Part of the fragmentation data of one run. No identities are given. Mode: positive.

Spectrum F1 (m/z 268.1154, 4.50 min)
strong (>30%): 268.112
medium (5-30%): 149.024 158.192 183.074 248.061 249.070 253.088 266.070
weak (<5%): 92.057 132.031 145.102 176.034 236.084 255.182

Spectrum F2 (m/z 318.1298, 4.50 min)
strong (>30%): 318.126
medium (5-30%): 105.073 112.075 143.088 152.973 169.090 188.105 207.145 224.082 266.149 289.119 298.160 301.183 316.232

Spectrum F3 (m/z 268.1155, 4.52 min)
strong (>30%): 268.112
medium (5-30%): 253.089
weak (<5%): 105.076 156.043 197.088 212.126 224.204 226.105 231.112 239.085 248.061 249.066 265.066 266.098

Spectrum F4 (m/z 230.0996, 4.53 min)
strong (>30%): 230.096
medium (5-30%): 130.069 165.079 170.118 176.076 202.080 204.077 218.085
weak (<5%): 126.056 151.115 192.084 198.090 205.784 218.112

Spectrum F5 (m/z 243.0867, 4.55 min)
strong (>30%): 211.059 226.080 243.083
medium (5-30%): 135.026 185.083 189.045 209.035 212.062 220.090 225.076 229.091 230.091 241.072 241.188

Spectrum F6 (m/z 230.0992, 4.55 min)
strong (>30%): 230.097
medium (5-30%): 108.975 159.089 161.064 171.107 181.029 182.093 193.133 204.082 217.089 228.080

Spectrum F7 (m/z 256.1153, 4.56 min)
strong (>30%): 254.097
medium (5-30%): 213.104 226.082 237.055 256.114
weak (<5%): 122.099 168.082 177.130 185.107 191.178 195.131 227.083 239.086 240.095

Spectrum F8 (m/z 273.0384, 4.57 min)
strong (>30%): 258.051 273.037
medium (5-30%): 107.088 159.115 192.948 213.165 216.052 229.088 257.059 257.108 257.190 259.054 270.118 271.093

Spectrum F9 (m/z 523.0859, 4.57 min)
strong (>30%): 273.036
medium (5-30%): 234.049 246.092 251.052 257.120 270.093 271.117 272.095 274.037 275.033 291.050 292.049 394.231 521.346

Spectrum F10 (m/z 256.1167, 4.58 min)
strong (>30%): 254.097
medium (5-30%): 105.069 183.090 210.056 213.105 226.078 227.086 253.096
weak (<5%): 167.087 214.103 227.063 228.086 238.084 254.230

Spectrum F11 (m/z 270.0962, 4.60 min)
strong (>30%): 268.114 270.092
medium (5-30%): 109.100 169.108 186.113 196.127 215.110 224.285 240.138 244.082 253.194 254.092 267.109 268.060

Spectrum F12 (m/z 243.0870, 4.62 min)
strong (>30%): 211.057 226.082 243.085
medium (5-30%): 134.047 178.076 193.101 212.061 217.085 225.073 227.083 228.081 241.108
weak (<5%): 213.055 229.095

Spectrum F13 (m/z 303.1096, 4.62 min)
strong (>30%): 285.153 301.089 303.108
medium (5-30%): 144.089 147.079 156.051 169.085 187.157 205.138 265.065 289.075 301.173 301.219

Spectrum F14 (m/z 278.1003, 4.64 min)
strong (>30%): 278.098
weak (<5%): 67.098 149.052 170.101 180.148 206.119 233.091 240.278 259.055 260.065 261.070 262.119 276.138 276.169

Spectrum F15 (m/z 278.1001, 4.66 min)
strong (>30%): 278.097
medium (5-30%): 259.054 260.069
weak (<5%): 156.072 166.091 188.103 211.108 229.118 259.135 261.072 262.065 263.893 276.057 276.209

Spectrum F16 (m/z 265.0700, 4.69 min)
strong (>30%): 247.058 248.066 249.067
medium (5-30%): 175.058 194.112 207.076 223.123 241.093 248.140 250.064 253.092 254.108 263.124 265.067

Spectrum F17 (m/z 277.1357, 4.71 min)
strong (>30%): 258.050 259.053
medium (5-30%): 129.069 145.096 155.088 157.104 159.118 169.104 215.184 257.092 257.189 260.063 275.051 275.156

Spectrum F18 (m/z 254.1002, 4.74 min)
strong (>30%): 254.097
medium (5-30%): 105.070 108.080 213.103 225.073 238.080
weak (<5%): 92.048 168.080 183.094 185.106 210.050 212.093 237.071 240.097

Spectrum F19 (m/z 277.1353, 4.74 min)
strong (>30%): 258.051 260.064
medium (5-30%): 135.084 137.097 169.973 173.134 199.145 247.104 257.192 259.053 262.092 275.053 275.156 277.133

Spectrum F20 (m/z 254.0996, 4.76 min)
strong (>30%): 254.097
medium (5-30%): 213.100
weak (<5%): 105.070 107.061 168.081 184.097 210.049 211.057 221.042 225.072 227.086 236.064 238.081 240.098

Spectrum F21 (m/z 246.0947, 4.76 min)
strong (>30%): 246.091
medium (5-30%): 135.081 180.078 190.768 203.092 204.105 212.057 227.082 228.081 229.085 230.112 244.109
weak (<5%): 202.077 244.079

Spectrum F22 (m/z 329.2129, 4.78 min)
strong (>30%): 329.209
medium (5-30%): 120.925 135.077 189.135 287.048
weak (<5%): 119.923 121.926 122.924 176.987 196.009 282.954 317.031 317.112 327.193

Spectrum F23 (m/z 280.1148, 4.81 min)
strong (>30%): 278.096 280.113
medium (5-30%): 166.092 178.127 203.137 215.088 222.150 261.066 262.079 265.184 267.102 277.133 278.136 278.185

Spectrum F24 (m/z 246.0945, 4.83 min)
strong (>30%): 228.079 244.110 246.091
medium (5-30%): 103.027 105.072 147.037 160.182 173.046 215.088 217.087 218.096 227.076 229.082 230.107

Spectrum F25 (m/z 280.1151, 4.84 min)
strong (>30%): 262.081 278.096 280.113
medium (5-30%): 95.087 163.077 183.074 207.170 209.116 217.108 240.086 247.061 258.016 261.068 267.108

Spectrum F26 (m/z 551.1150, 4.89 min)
strong (>30%): 278.098 279.097
medium (5-30%): 258.049 259.059 265.094 275.054 276.067 277.064 278.171 280.112 281.120 286.119 287.051 488.083

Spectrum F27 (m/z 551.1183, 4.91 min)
strong (>30%): 278.097
medium (5-30%): 258.049 262.077 263.083 275.054 279.098 286.092 286.119 287.050 288.053 292.115 297.184 312.143 389.137

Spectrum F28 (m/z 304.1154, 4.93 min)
strong (>30%): 304.112
medium (5-30%): 119.084 261.087 285.074
weak (<5%): 100.073 107.102 146.997 200.156 201.160 211.032 231.091 258.922 286.055 302.122

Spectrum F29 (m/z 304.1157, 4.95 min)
strong (>30%): 304.112
medium (5-30%): 205.131 259.242 263.135 278.088 280.071 285.062 302.065 302.117 302.187
weak (<5%): 131.082 155.086 241.138 249.205

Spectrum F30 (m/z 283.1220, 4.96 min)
strong (>30%): 281.115
medium (5-30%): 111.922 153.045 167.038 183.092 225.148 239.088 241.130 254.093 264.079 266.080 268.091 269.124 280.115

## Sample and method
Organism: Cyanobacteria
Mass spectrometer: maXis
Preparation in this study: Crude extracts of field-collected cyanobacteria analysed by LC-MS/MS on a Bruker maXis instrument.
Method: maXis LC-MS/MS
Material: field-collected marine cyanobacteria crude extract
Project: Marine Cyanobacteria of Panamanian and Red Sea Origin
